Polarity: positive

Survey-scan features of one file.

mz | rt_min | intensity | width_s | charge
527.246 | 13.61 | 2.0e1 | 4 | -
491.281 | 13.62 | 6.5e1 | 7 | -
489.207 | 13.63 | 2.7e1 | 6 | -
535.280 | 13.63 | 2.3e1 | 5 | -
186.983 | 13.63 | 2.1e1 | 5 | -
473.261 | 13.64 | 5.0e1 | 4 | -
143.964 | 13.64 | 4.5e1 | 5 | -
484.274 | 13.64 | 4.0e1 | 18 | -
507.250 | 13.64 | 2.7e1 | 4 | -
895.477 | 13.64 | 2.6e1 | 3 | -
580.204 | 13.64 | 2.2e1 | 2 | -
973.426 | 13.64 | 2.2e1 | 5 | -
300.979 | 13.65 | 2.3e1 | 12 | -
541.192 | 13.66 | 7.7e1 | 7 | -
537.191 | 13.66 | 4.9e1 | 6 | 1
304.977 | 13.66 | 4.2e1 | 5 | -
291.605 | 13.66 | 2.4e1 | 13 | -
987.523 | 13.67 | 6.6e1 | 14 | 1
313.262 | 13.67 | 4.6e1 | 11 | -
1023.468 | 13.67 | 3.3e1 | 6 | -
511.720 | 13.67 | 2.4e1 | 6 | 1
617.411 | 13.67 | 2.2e1 | 3 | -
947.517 | 13.67 | 3.0e1 | 15 | 1
418.249 | 13.67 | 2.9e1 | 3 | -
1021.450 | 13.68 | 5.8e1 | 13 | 1
711.204 | 13.68 | 4.6e1 | 11 | -
542.194 | 13.68 | 2.4e1 | 2 | -
271.093 | 13.69 | 4.3e1 | 11 | 2
639.113 | 13.69 | 2.4e1 | 4 | -
270.095 | 13.70 | 8.6e1 | 25 | 2
277.214 | 13.70 | 4.6e1 | 2 | -
511.225 | 13.71 | 5.4e1 | 11 | 2
894.491 | 13.71 | 2.5e1 | 4 | -
939.500 | 13.71 | 2.2e1 | 8 | -
607.250 | 13.72 | 4.4e1 | 3 | -
113.014 | 13.72 | 3.3e1 | 20 | -
101.071 | 13.72 | 2.1e1 | 12 | -
536.185 | 13.72 | 3.8e1 | 14 | -
578.194 | 13.73 | 3.2e1 | 10 | -
467.274 | 13.73 | 2.3e1 | 5 | -
